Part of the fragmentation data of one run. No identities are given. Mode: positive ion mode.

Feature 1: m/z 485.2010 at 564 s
Abundant (>33%): 341.1188 341.1056 397.1756
Less abundant (8-33%): 185.1141 146.9897 333.1850 342.1141 185.1239 81.0753 444.0935 355.1020 337.2453
Low abundance (<8%): 398.1810 106.0363

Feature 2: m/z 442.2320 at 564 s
Abundant (>33%): 167.1069 424.2890 317.1356 402.2281 301.1413 250.1530 317.1225 434.8665 105.0354 192.9438 199.0705 240.9298 189.0249 215.0578

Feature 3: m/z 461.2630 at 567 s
Abundant (>33%): 420.1775 114.0918 413.1136 441.0007 420.2148 419.0544 412.2221 426.2489 358.2387 380.0439 81.0784 414.9112 157.1105 263.0856

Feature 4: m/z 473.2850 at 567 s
Abundant (>33%): 351.1312
Less abundant (8-33%): 338.2829 299.0936 433.1847 191.0210 195.1187 226.9535
Low abundance (<8%): 468.0537 211.1329 301.0691 369.1487 371.2763 448.7955 342.3018

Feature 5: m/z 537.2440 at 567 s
Abundant (>33%): 469.2452 93.0746 349.2421 410.0615 274.0443
Less abundant (8-33%): 265.0327 434.0625 496.9920 520.3511 238.1208 357.1584 430.8337 357.1460 373.9044

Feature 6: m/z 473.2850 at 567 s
Abundant (>33%): 351.1343
Less abundant (8-33%): 473.2880 433.1950 357.2036 357.1558 307.1941 168.1376 223.1672 352.1318
Low abundance (<8%): 401.1518 362.3549 317.0688 433.1694 344.2257

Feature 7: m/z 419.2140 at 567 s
Abundant (>33%): 217.0616 379.1896 282.2260 337.1674 253.1301 347.2896 379.1664 265.1455 378.1864 221.0765 112.0757 254.1895 402.9790 221.1393

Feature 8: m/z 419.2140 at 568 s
Abundant (>33%): 277.1856 379.1866 379.2050 309.1866 201.0751 401.3211 127.0795 260.1096 171.1367 204.1408 151.1510
Less abundant (8-33%): 251.0618 363.0968 129.8890

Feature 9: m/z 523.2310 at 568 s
Abundant (>33%): 333.0779 436.2301 483.3027 355.1500 375.1533 366.1777 313.9123 265.1094 280.2319 482.3337 305.1538 211.0504 309.0388 377.2197

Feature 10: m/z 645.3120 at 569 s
Abundant (>33%): 618.4101 606.1308 474.0728 476.3553 419.0957 563.3106 417.2232 433.2449 605.3879 217.0270 564.9449 335.1673 153.1235
Less abundant (8-33%): 103.0740

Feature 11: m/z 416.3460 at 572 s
Abundant (>33%): 311.2964 132.1027
Less abundant (8-33%): 312.3005
Low abundance (<8%): 114.0902 133.1062 114.0969 150.1240 377.1855 399.2530

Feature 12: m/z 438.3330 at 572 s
Abundant (>33%): 357.1467
Less abundant (8-33%): 132.0990 132.1135
Low abundance (<8%): 349.2363 367.3446 401.3002 317.2276

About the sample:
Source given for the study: cover crops
Preparation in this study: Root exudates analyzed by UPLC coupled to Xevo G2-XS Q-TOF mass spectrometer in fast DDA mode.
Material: root exudate
Dataset: CoverCrop RootExudates LCMS/MS DDA
Keywords: cover crops
Repository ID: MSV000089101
